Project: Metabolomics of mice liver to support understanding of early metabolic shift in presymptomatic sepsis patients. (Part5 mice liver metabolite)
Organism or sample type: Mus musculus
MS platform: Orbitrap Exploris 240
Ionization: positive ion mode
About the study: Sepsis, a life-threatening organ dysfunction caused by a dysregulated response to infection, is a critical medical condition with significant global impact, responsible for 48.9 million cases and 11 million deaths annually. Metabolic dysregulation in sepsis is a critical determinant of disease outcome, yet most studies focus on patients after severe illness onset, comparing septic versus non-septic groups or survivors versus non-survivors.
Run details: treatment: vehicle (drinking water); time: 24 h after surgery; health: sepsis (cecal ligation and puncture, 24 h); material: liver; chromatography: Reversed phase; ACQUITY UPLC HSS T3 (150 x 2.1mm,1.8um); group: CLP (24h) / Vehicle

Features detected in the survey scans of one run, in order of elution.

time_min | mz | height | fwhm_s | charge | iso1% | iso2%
5.45 | 318.202 | 5.8e5 | 4 | - | - | -
5.45 | 252.109 | 5.5e5 | 5 | 1 | 10 | -
5.45 | 430.225 | 5.4e5 | 4 | 2 | 54 | -
5.45 | 241.118 | 2.6e5 | 3 | - | - | -
5.45 | 268.669 | 2.3e5 | 3 | - | - | -
5.45 | 298.115 | 1.6e5 | 3 | - | - | -
5.45 | 136.062 | 1.5e5 | 6 | - | - | -
5.45 | 199.144 | 1.3e5 | 4 | - | - | -
5.45 | 443.279 | 1.2e5 | 2 | - | - | -
5.45 | 88.112 | 1.1e5 | 4 | - | - | -
5.46 | 288.203 | 1.1e6 | 4 | - | - | -
5.46 | 465.292 | 4.5e5 | 3 | 2 | 46 | -
5.46 | 281.113 | 3.2e5 | 3 | - | - | -
5.47 | 361.198 | 3.7e5 | 4 | - | - | -
5.47 | 451.237 | 1.8e5 | 3 | - | - | -
5.47 | 551.319 | 1.6e5 | 3 | - | - | -
5.47 | 247.129 | 1.3e5 | 5 | - | - | -
5.48 | 501.253 | 7.6e5 | 3 | 2 | 55 | -
5.48 | 239.149 | 2.2e5 | 3 | - | - | -
5.48 | 351.474 | 2.0e5 | 3 | - | - | -
5.48 | 256.175 | 1.5e5 | 3 | - | - | -
5.48 | 489.778 | 1.1e5 | 3 | - | - | -
5.48 | 351.725 | 1.1e5 | 3 | - | - | -
5.48 | 340.198 | 8.9e4 | 5 | - | - | -
5.50 | 320.175 | 2.1e5 | 2 | - | - | -
5.50 | 120.044 | 1.7e5 | 3 | - | - | -
5.50 | 310.140 | 1.2e5 | 3 | - | - | -
5.50 | 155.081 | 9.4e4 | 4 | - | - | -
5.50 | 341.182 | 8.9e4 | 3 | - | - | -
5.51 | 252.159 | 7.4e5 | 6 | 1 | 13 | -
5.51 | 267.098 | 4.9e5 | 3 | - | - | -
5.51 | 219.134 | 4.2e5 | 3 | - | - | -
5.51 | 288.192 | 2.9e5 | 3 | - | - | -
5.51 | 667.334 | 2.4e5 | 3 | 2 | 69 | -
5.51 | 432.224 | 1.8e5 | 3 | - | - | -
5.51 | 261.144 | 1.5e5 | 3 | - | - | -
5.51 | 325.148 | 1.3e5 | 2 | - | - | -
5.51 | 290.160 | 1.2e5 | 7 | - | - | -
5.51 | 279.137 | 1.1e5 | 4 | - | - | -
5.52 | 274.061 | 9.2e5 | 3 | 1 | 11 | 10
5.52 | 574.313 | 7.3e5 | 3 | - | - | -
5.52 | 401.185 | 6.9e5 | 3 | - | - | -
5.52 | 156.104 | 5.6e5 | 3 | - | - | -
5.52 | 215.139 | 5.4e5 | 7 | 1 | 11 | -
5.52 | 484.756 | 5.4e5 | 3 | 2 | 44 | -
5.52 | 573.306 | 5.0e5 | 3 | - | - | -
5.52 | 664.172 | 5.0e5 | 3 | 1 | 25 | -
5.52 | 231.134 | 4.1e5 | 3 | - | - | -
5.52 | 126.118 | 3.9e5 | 3 | - | - | -
5.52 | 347.266 | 3.9e5 | 3 | - | - | -
5.52 | 175.134 | 2.9e5 | 2 | - | - | -
5.52 | 138.093 | 2.4e5 | 3 | - | - | -
5.52 | 303.166 | 2.2e5 | 3 | - | - | -
5.52 | 109.092 | 1.8e5 | 3 | - | - | -
5.52 | 195.112 | 1.6e5 | 3 | - | - | -
5.52 | 136.081 | 1.5e5 | 3 | - | - | -
5.52 | 423.167 | 1.5e5 | 3 | - | - | -
5.52 | 263.123 | 1.5e5 | 3 | - | - | -
5.52 | 446.182 | 1.2e5 | 3 | - | - | -
5.52 | 258.089 | 1.1e5 | 3 | - | - | -
5.52 | 543.799 | 1.1e5 | 3 | - | - | -
5.52 | 387.272 | 1.1e5 | 3 | - | - | -
5.52 | 403.185 | 1.0e5 | 3 | - | - | -
5.52 | 233.113 | 1.0e5 | 3 | - | - | -
5.52 | 570.373 | 1.0e5 | 3 | - | - | -
5.52 | 113.087 | 9.4e4 | 3 | - | - | -
5.52 | 291.064 | 8.9e4 | 3 | - | - | -
5.53 | 265.079 | 9.2e5 | 3 | 1 | 12 | -
5.53 | 104.053 | 5.5e5 | 3 | - | - | -
5.53 | 276.155 | 3.7e5 | 3 | - | - | -
5.53 | 502.262 | 3.0e5 | 3 | - | - | -
5.53 | 298.138 | 2.5e5 | 3 | - | - | -
5.53 | 187.108 | 2.3e5 | 3 | - | - | -
5.53 | 172.124 | 1.4e5 | 3 | - | - | -
5.53 | 296.043 | 9.2e4 | 3 | - | - | -
5.54 | 360.214 | 4.5e5 | 3 | 2 | 34 | -
5.54 | 100.076 | 2.3e5 | 16 | - | - | -
5.54 | 606.328 | 2.2e5 | 3 | 2 | 51 | -
5.54 | 544.769 | 1.7e5 | 3 | - | - | -
5.54 | 302.160 | 1.1e5 | 3 | - | - | -
5.55 | 251.106 | 6.8e5 | 3 | - | - | -
5.55 | 334.186 | 4.3e5 | 3 | - | - | -
5.55 | 307.708 | 4.0e5 | 3 | - | - | -
5.55 | 171.113 | 2.2e5 | 3 | - | - | -
5.55 | 134.081 | 1.9e5 | 3 | - | - | -
5.55 | 268.127 | 1.4e5 | 3 | - | - | -
5.55 | 255.132 | 1.4e5 | 3 | - | - | -
5.55 | 710.850 | 1.2e5 | 3 | 2 | 77 | -
5.55 | 389.252 | 1.1e5 | 3 | - | - | -
5.55 | 280.669 | 1.0e5 | 3 | - | - | -
5.55 | 669.393 | 9.2e4 | 3 | - | - | -
5.55 | 668.341 | 8.7e4 | 5 | - | - | -
5.56 | 149.060 | 9.0e5 | 3 | 1 | 9 | -
5.56 | 266.011 | 7.0e5 | 3 | 1 | 11 | 8
5.56 | 373.281 | 6.4e5 | 3 | 1 | 21 | -
5.56 | 103.054 | 2.7e5 | 3 | - | - | -
5.56 | 209.102 | 2.6e5 | 4 | - | - | -
5.56 | 421.256 | 2.1e5 | 3 | - | - | -
5.56 | 375.224 | 2.0e5 | 4 | - | - | -
5.56 | 331.234 | 1.8e5 | 3 | - | - | -
5.56 | 246.145 | 1.7e5 | 3 | - | - | -
5.56 | 487.256 | 1.4e5 | 3 | 2 | 43 | -
5.56 | 418.265 | 1.3e5 | 3 | - | - | -
5.56 | 317.182 | 1.2e5 | 3 | - | - | -
5.56 | 413.124 | 1.1e5 | 3 | - | - | -
5.56 | 167.083 | 9.6e4 | 3 | - | - | -
5.56 | 542.275 | 9.6e4 | 3 | - | - | -
5.57 | 347.193 | 4.9e5 | 3 | - | - | -
5.57 | 131.049 | 4.9e5 | 3 | - | - | -
5.57 | 385.084 | 2.9e5 | 3 | - | - | -
5.57 | 369.174 | 2.6e5 | 3 | - | - | -
5.57 | 485.308 | 2.6e5 | 3 | - | - | -
5.57 | 208.133 | 2.4e5 | 5 | 1 | 14 | -
5.57 | 349.154 | 2.2e5 | 3 | - | - | -
5.57 | 437.214 | 2.0e5 | 2 | - | - | -
5.57 | 318.191 | 1.9e5 | 3 | - | - | -
5.57 | 247.111 | 1.6e5 | 4 | - | - | -
5.57 | 352.214 | 1.2e5 | 3 | - | - | -
5.58 | 418.753 | 7.2e5 | 3 | 2 | 47 | -
5.58 | 384.772 | 2.7e5 | 2 | 2 | 48 | -
5.58 | 373.256 | 2.0e5 | 3 | - | - | -
5.58 | 150.058 | 1.3e5 | 3 | - | - | -
5.60 | 643.390 | 4.2e5 | 3 | 2 | 69 | -
5.60 | 429.263 | 2.2e5 | 3 | 3 | 92 | -
5.60 | 555.307 | 1.7e5 | 2 | 2 | 54 | -
5.60 | 221.170 | 1.3e5 | 3 | - | - | -
5.60 | 508.261 | 1.1e5 | 3 | - | - | -
5.61 | 288.192 | 5.0e5 | 3 | - | - | -
5.61 | 300.217 | 2.0e5 | 3 | - | - | -
5.61 | 360.167 | 1.3e5 | 3 | - | - | -
5.62 | 369.255 | 9.5e5 | 3 | 2 | 38 | -
5.62 | 260.160 | 6.0e5 | 3 | - | - | -
5.62 | 631.792 | 3.5e5 | 3 | 2 | 65 | -
5.62 | 359.104 | 2.5e5 | 3 | - | - | -
5.62 | 357.866 | 2.1e5 | 3 | 3 | 49 | -
5.62 | 222.149 | 2.1e5 | 4 | - | - | -
5.62 | 338.859 | 2.0e5 | 3 | 3 | 41 | -
5.62 | 328.094 | 1.8e5 | 3 | - | - | -
5.62 | 416.262 | 1.8e5 | 3 | - | - | -
5.62 | 311.687 | 1.6e5 | 3 | - | - | -
5.62 | 282.142 | 1.2e5 | 3 | - | - | -
5.62 | 242.150 | 1.2e5 | 3 | - | - | -
5.63 | 485.359 | 9.0e5 | 3 | 1 | 26 | -
5.63 | 570.325 | 5.8e5 | 3 | 1 | 29 | -
5.63 | 203.139 | 5.3e5 | 3 | - | - | -
5.63 | 133.061 | 5.3e5 | 3 | - | - | -
5.63 | 306.112 | 4.5e5 | 3 | - | - | -
5.63 | 476.271 | 2.8e5 | 3 | 1 | 21 | -
5.63 | 283.129 | 2.8e5 | 3 | - | - | -
5.63 | 376.263 | 2.1e5 | 3 | - | - | -
5.63 | 522.304 | 2.0e5 | 3 | - | - | -
5.63 | 402.271 | 1.2e5 | 3 | - | - | -
5.63 | 264.159 | 1.1e5 | 3 | - | - | -
5.63 | 413.138 | 1.0e5 | 3 | - | - | -
5.64 | 316.212 | 6.3e5 | 3 | 1 | 18 | -
5.64 | 136.076 | 3.3e5 | 3 | - | - | -
5.64 | 530.264 | 2.8e5 | 5 | 2 | 50 | -
5.64 | 290.171 | 2.4e5 | 3 | - | - | -
5.64 | 396.874 | 1.4e5 | 3 | - | - | -
5.65 | 302.196 | 9.0e5 | 3 | 1 | 16 | -
5.65 | 295.129 | 7.2e5 | 3 | 1 | 15 | -
5.65 | 275.100 | 6.9e5 | 3 | - | - | -
5.65 | 465.743 | 2.9e5 | 3 | 2 | 46 | -
5.65 | 399.266 | 1.1e5 | 3 | - | - | -
5.67 | 89.060 | 7.0e5 | 3 | - | - | -
5.67 | 331.234 | 2.2e5 | 3 | - | - | -
5.67 | 153.041 | 1.7e5 | 3 | - | - | -
5.67 | 332.170 | 1.6e5 | 3 | - | - | -
5.67 | 335.703 | 1.3e5 | 3 | - | - | -
5.67 | 390.187 | 1.3e5 | 3 | - | - | -
5.67 | 527.338 | 1.1e5 | 3 | 3 | 80 | -
5.67 | 559.327 | 9.4e4 | 3 | - | - | -
5.67 | 373.555 | 9.1e4 | 3 | - | - | -
5.68 | 133.086 | 6.6e5 | 4 | 1 | 6 | -
5.68 | 334.186 | 6.2e5 | 3 | - | - | -
5.68 | 217.105 | 2.7e5 | 4 | - | - | -
5.68 | 177.112 | 2.6e5 | 4 | - | - | -
5.68 | 401.287 | 1.7e5 | 3 | - | - | -
5.68 | 100.112 | 9.4e4 | 161 | - | - | -
5.69 | 137.046 | 1.1e6 | 3 | - | - | -
5.69 | 251.077 | 1.1e6 | 3 | - | - | -
5.69 | 292.133 | 6.4e5 | 3 | - | - | -
5.69 | 273.059 | 4.8e5 | 3 | 1 | 11 | -
5.69 | 377.146 | 4.5e5 | 3 | 1 | 16 | -
5.69 | 324.155 | 4.0e5 | 3 | - | - | -
5.69 | 247.129 | 2.9e5 | 3 | - | - | -
5.69 | 382.245 | 2.5e5 | 3 | - | - | -
5.69 | 477.293 | 1.9e5 | 3 | 2 | 44 | -
5.69 | 359.240 | 1.7e5 | 3 | - | - | -
5.69 | 241.116 | 1.5e5 | 3 | - | - | -
5.69 | 173.128 | 1.3e5 | 3 | - | - | -
5.69 | 576.297 | 1.3e5 | 3 | - | - | -
5.69 | 357.213 | 1.3e5 | 3 | - | - | -
5.69 | 241.215 | 1.2e5 | 4 | - | - | -
5.69 | 494.260 | 1.2e5 | 2 | - | - | -
5.69 | 201.123 | 1.1e5 | 6 | - | - | -
5.69 | 346.137 | 8.7e4 | 3 | - | - | -
5.70 | 468.245 | 2.5e5 | 4 | 1 | 35 | -
5.70 | 444.293 | 1.9e5 | 3 | - | - | -
5.70 | 494.746 | 1.5e5 | 3 | 1 | 16 | -
5.70 | 480.714 | 1.2e5 | 3 | - | - | -
5.71 | 616.322 | 2.2e5 | 4 | 3 | 134 | -
5.71 | 505.611 | 1.7e5 | 3 | 3 | 83 | -
5.71 | 318.191 | 9.3e4 | 4 | - | - | -
5.72 | 72.081 | 3.4e5 | 4 | - | - | -
5.72 | 233.150 | 3.2e5 | 3 | - | - | -
5.74 | 340.198 | 7.6e5 | 3 | - | - | -
5.74 | 225.121 | 3.3e5 | 3 | - | - | -
5.74 | 317.161 | 2.8e5 | 3 | 1 | 19 | -
5.74 | 229.118 | 2.7e5 | 4 | - | - | -
5.74 | 268.127 | 2.2e5 | 3 | - | - | -
5.74 | 104.071 | 1.7e5 | 4 | - | - | -
5.74 | 331.234 | 1.6e5 | 4 | - | - | -
5.74 | 228.134 | 1.1e5 | 3 | - | - | -
5.75 | 413.607 | 3.7e5 | 3 | 3 | 66 | -
5.75 | 256.850 | 3.4e5 | 3 | - | - | -
5.75 | 460.217 | 2.2e5 | 3 | - | - | -
5.75 | 522.666 | 2.0e5 | 4 | 3 | 85 | -
5.75 | 286.176 | 1.8e5 | 3 | - | - | -
5.75 | 373.281 | 1.5e5 | 4 | - | - | -
5.75 | 354.079 | 1.5e5 | 3 | - | - | -
5.75 | 619.907 | 1.3e5 | 3 | 2 | 68 | -
5.75 | 357.747 | 1.2e5 | 3 | - | - | -
5.76 | 69.045 | 5.5e5 | 18 | - | - | -
5.76 | 300.202 | 2.9e5 | 3 | - | - | -
5.76 | 369.219 | 2.5e5 | 3 | - | - | -
5.76 | 365.182 | 1.9e5 | 3 | - | - | -
5.76 | 494.264 | 1.6e5 | 4 | 2 | 52 | -
5.76 | 283.175 | 1.6e5 | 4 | - | - | -
5.76 | 505.256 | 1.3e5 | 4 | - | - | -
5.76 | 372.170 | 1.1e5 | 3 | - | - | -
5.76 | 615.283 | 1.1e5 | 3 | - | - | -
5.76 | 275.124 | 8.8e4 | 3 | - | - | -
5.77 | 261.144 | 9.5e5 | 4 | - | - | -
5.77 | 281.150 | 4.7e5 | 3 | 1 | 15 | -
5.77 | 273.174 | 2.5e5 | 3 | - | - | -
5.77 | 638.800 | 2.4e5 | 3 | 2 | 52 | -
5.77 | 283.104 | 1.8e5 | 2 | - | - | -
5.77 | 359.240 | 1.7e5 | 3 | - | - | -
5.77 | 279.134 | 1.6e5 | 6 | - | - | -
5.77 | 545.341 | 1.4e5 | 3 | - | - | -
5.78 | 242.150 | 8.3e5 | 3 | - | - | -
5.78 | 446.272 | 2.8e5 | 3 | - | - | -
5.78 | 360.213 | 2.5e5 | 3 | - | - | -
5.78 | 423.224 | 1.9e5 | 2 | - | - | -
5.78 | 448.782 | 1.9e5 | 3 | 2 | 43 | -
5.78 | 350.153 | 1.5e5 | 3 | - | - | -
5.78 | 328.139 | 1.4e5 | 3 | - | - | -
5.78 | 292.132 | 1.2e5 | 3 | - | - | -
5.78 | 595.325 | 1.0e5 | 3 | - | - | -
5.80 | 243.134 | 8.0e5 | 3 | 1 | 13 | -
5.80 | 202.107 | 7.9e5 | 3 | - | - | -
5.80 | 90.055 | 5.1e5 | 3 | - | - | -
5.80 | 269.159 | 4.2e5 | 5 | 1 | 12 | -
5.80 | 415.737 | 3.6e5 | 3 | 2 | 55 | -
5.80 | 282.143 | 2.7e5 | 5 | - | - | -
5.80 | 258.074 | 2.7e5 | 3 | - | - | -
5.80 | 184.097 | 2.6e5 | 3 | - | - | -
5.80 | 259.105 | 1.2e5 | 3 | - | - | -
5.80 | 432.774 | 1.2e5 | 3 | - | - | -
5.81 | 501.754 | 1.4e5 | 4 | 2 | 61 | -
5.81 | 262.060 | 1.3e5 | 3 | - | - | -
5.81 | 333.156 | 1.1e5 | 3 | - | - | -
5.82 | 179.070 | 9.2e5 | 3 | - | - | -
5.82 | 249.127 | 8.3e5 | 3 | - | - | -
5.82 | 206.139 | 3.3e5 | 4 | - | - | -
5.82 | 218.079 | 3.0e5 | 3 | - | - | -
5.82 | 136.076 | 2.9e5 | 3 | - | - | -
5.82 | 311.160 | 1.4e5 | 2 | - | - | -
5.83 | 221.170 | 4.8e5 | 3 | - | - | -
5.83 | 265.122 | 3.9e5 | 3 | - | - | -
5.83 | 97.076 | 3.5e5 | 58 | - | - | -
5.83 | 297.145 | 1.8e5 | 3 | - | - | -
5.83 | 234.178 | 1.3e5 | 3 | - | - | -
5.83 | 288.192 | 8.7e4 | 5 | - | - | -
5.84 | 189.123 | 6.4e5 | 3 | - | - | -
5.84 | 247.129 | 3.2e5 | 3 | - | - | -
5.84 | 458.309 | 2.5e5 | 3 | - | - | -
5.84 | 652.855 | 2.1e5 | 3 | - | - | -
5.84 | 143.118 | 1.9e5 | 3 | - | - | -
5.84 | 652.605 | 1.5e5 | 3 | 2 | 81 | -
5.84 | 472.301 | 9.7e4 | 3 | - | - | -
5.85 | 477.234 | 1.0e6 | 4 | 1 | 23 | -
5.85 | 523.257 | 8.5e5 | 3 | 2 | 57 | -
5.85 | 501.314 | 5.6e5 | 3 | 1 | 25 | -
5.85 | 120.081 | 3.2e5 | 6 | - | - | -
5.85 | 534.247 | 2.2e5 | 2 | 2 | 52 | -
5.85 | 448.942 | 2.0e5 | 3 | 3 | 76 | -
5.85 | 425.214 | 1.7e5 | 2 | - | - | -
5.85 | 300.156 | 1.3e5 | 3 | - | - | -
5.85 | 568.809 | 9.5e4 | 2 | - | - | -
5.85 | 437.286 | 9.3e4 | 3 | - | - | -
5.85 | 373.256 | 8.9e4 | 5 | - | - | -
5.86 | 132.102 | 9.7e5 | 3 | - | - | -
5.86 | 373.244 | 5.3e5 | 3 | 1 | 16 | -
5.86 | 157.134 | 3.5e5 | 3 | - | - | -
5.86 | 274.176 | 2.0e5 | 3 | - | - | -
5.86 | 185.128 | 1.9e5 | 3 | - | - | -
5.86 | 104.071 | 1.5e5 | 4 | - | - | -
5.86 | 423.235 | 9.2e4 | 3 | - | - | -
5.86 | 303.064 | 9.1e4 | 3 | - | - | -
5.88 | 401.287 | 1.9e5 | 4 | - | - | -
5.88 | 504.647 | 1.6e5 | 3 | 3 | 88 | -
5.88 | 114.066 | 9.4e4 | 75 | - | - | -
5.89 | 290.171 | 6.3e5 | 3 | - | - | -
5.89 | 256.850 | 5.9e5 | 3 | 3 | 34 | -
5.89 | 312.153 | 5.1e5 | 3 | - | - | -
5.89 | 300.217 | 4.2e5 | 3 | - | - | -
5.89 | 255.131 | 3.2e5 | 3 | - | - | -
5.89 | 306.145 | 2.2e5 | 3 | - | - | -
5.89 | 215.139 | 1.4e5 | 3 | - | - | -
5.89 | 201.123 | 1.3e5 | 4 | - | - | -
5.89 | 252.109 | 1.3e5 | 5 | - | - | -
5.89 | 418.279 | 1.2e5 | 2 | - | - | -
5.89 | 460.716 | 8.9e4 | 3 | - | - | -
5.90 | 417.246 | 3.0e5 | 3 | - | - | -
5.90 | 589.259 | 2.9e5 | 3 | 2 | 49 | -
5.90 | 364.719 | 1.8e5 | 2 | - | - | -
5.90 | 359.229 | 1.3e5 | 3 | - | - | -
5.90 | 556.345 | 1.1e5 | 3 | - | - | -
5.90 | 558.335 | 8.8e4 | 3 | - | - | -
5.91 | 118.086 | 9.5e5 | 88 | - | - | -
5.91 | 225.121 | 6.8e5 | 3 | 1 | 12 | -
5.91 | 269.159 | 3.7e5 | 3 | - | - | -
5.91 | 281.099 | 3.7e5 | 3 | - | - | -
5.91 | 314.716 | 3.2e5 | 3 | - | - | -
5.91 | 347.193 | 3.0e5 | 3 | - | - | -
5.91 | 369.175 | 2.9e5 | 3 | - | - | -
5.91 | 333.192 | 2.0e5 | 3 | - | - | -
5.91 | 482.245 | 1.9e5 | 5 | 2 | 56 | -
5.91 | 331.198 | 1.8e5 | 3 | - | - | -
5.91 | 353.180 | 9.1e4 | 2 | - | - | -
5.91 | 157.083 | 9.1e4 | 4 | - | - | -
5.92 | 253.128 | 6.9e5 | 3 | - | - | -
5.92 | 308.197 | 6.4e5 | 3 | - | - | -
5.92 | 437.251 | 2.1e5 | 3 | - | - | -
5.92 | 350.171 | 2.1e5 | 3 | - | - | -
5.92 | 649.981 | 1.9e5 | 3 | 3 | 83 | -
5.92 | 270.155 | 1.6e5 | 3 | - | - | -
5.92 | 437.201 | 9.7e4 | 4 | - | - | -
5.93 | 242.666 | 7.2e5 | 3 | - | - | -
5.93 | 159.102 | 3.3e5 | 3 | - | - | -
5.93 | 258.170 | 2.4e5 | 3 | - | - | -
5.93 | 499.252 | 1.8e5 | 3 | - | - | -
5.93 | 487.782 | 1.8e5 | 3 | - | - | -
5.93 | 509.955 | 1.1e5 | 3 | - | - | -
5.94 | 344.211 | 4.2e5 | 3 | 2 | 29 | -
5.94 | 394.744 | 1.7e5 | 2 | - | - | -
5.94 | 393.225 | 1.5e5 | 3 | - | - | -
5.94 | 264.188 | 1.5e5 | 3 | - | - | -
5.94 | 327.181 | 1.1e5 | 3 | - | - | -
5.95 | 288.192 | 6.6e5 | 3 | - | - | -
5.95 | 313.122 | 2.4e5 | 3 | - | - | -
5.95 | 253.152 | 1.4e5 | 3 | - | - | -
5.95 | 645.876 | 1.3e5 | 3 | 2 | 76 | -
5.96 | 350.217 | 3.7e5 | 3 | 1 | 24 | -
5.96 | 250.093 | 3.6e5 | 3 | - | - | -
5.96 | 344.228 | 3.0e5 | 3 | - | - | -
5.96 | 361.198 | 3.0e5 | 3 | - | - | -
5.96 | 540.179 | 2.9e5 | 3 | - | - | -
5.96 | 310.174 | 2.9e5 | 3 | - | - | -
5.96 | 450.209 | 2.6e5 | 4 | 2 | 43 | -
5.96 | 524.822 | 2.5e5 | 3 | 2 | 60 | -
5.96 | 199.144 | 2.1e5 | 3 | - | - | -
5.96 | 526.863 | 1.2e5 | 3 | 2 | 59 | -
5.96 | 215.093 | 9.8e4 | 124 | - | - | -
5.98 | 701.438 | 5.2e5 | 3 | 2 | 72 | -
5.98 | 485.934 | 1.7e5 | 3 | - | - | -
5.98 | 165.112 | 1.5e5 | 4 | - | - | -
5.98 | 473.572 | 9.4e4 | 3 | - | - | -
5.98 | 393.737 | 9.2e4 | 3 | - | - | -
5.98 | 197.128 | 9.1e4 | 3 | - | - | -
5.99 | 343.531 | 3.2e5 | 3 | 3 | 62 | -
5.99 | 332.207 | 2.7e5 | 3 | - | - | -
5.99 | 689.364 | 2.4e5 | 3 | 3 | 125 | -
5.99 | 501.303 | 2.3e5 | 3 | - | - | -
5.99 | 658.341 | 2.3e5 | 3 | 3 | 109 | -
5.99 | 643.360 | 1.9e5 | 3 | - | - | -
5.99 | 542.042 | 1.8e5 | 3 | - | - | -
5.99 | 523.285 | 1.8e5 | 3 | - | - | -
5.99 | 708.371 | 1.7e5 | 3 | 3 | 131 | -
5.99 | 541.791 | 1.7e5 | 3 | 2 | 94 | -
5.99 | 183.149 | 1.6e5 | 3 | - | - | -
5.99 | 517.525 | 1.4e5 | 3 | - | - | -
5.99 | 484.911 | 1.1e5 | 2 | - | - | -
5.99 | 429.243 | 1.1e5 | 3 | - | - | -
5.99 | 517.778 | 9.2e4 | 3 | - | - | -
6.00 | 256.175 | 1.0e6 | 3 | - | - | -
6.00 | 254.094 | 8.5e5 | 3 | - | - | -
6.00 | 133.086 | 6.5e5 | 3 | - | - | -
6.00 | 603.829 | 6.0e5 | 3 | 2 | 65 | -
6.00 | 362.538 | 5.9e5 | 3 | 3 | 51 | -
6.00 | 255.131 | 2.9e5 | 3 | - | - | -
6.00 | 256.091 | 2.9e5 | 3 | - | - | -
6.00 | 462.238 | 2.5e5 | 3 | - | - | -
6.00 | 261.131 | 2.3e5 | 3 | - | - | -
6.00 | 177.112 | 1.8e5 | 3 | - | - | -
6.00 | 241.095 | 1.8e5 | 3 | - | - | -
6.00 | 441.225 | 1.0e5 | 5 | 3 | 52 | -
6.00 | 215.139 | 1.0e5 | 3 | - | - | -
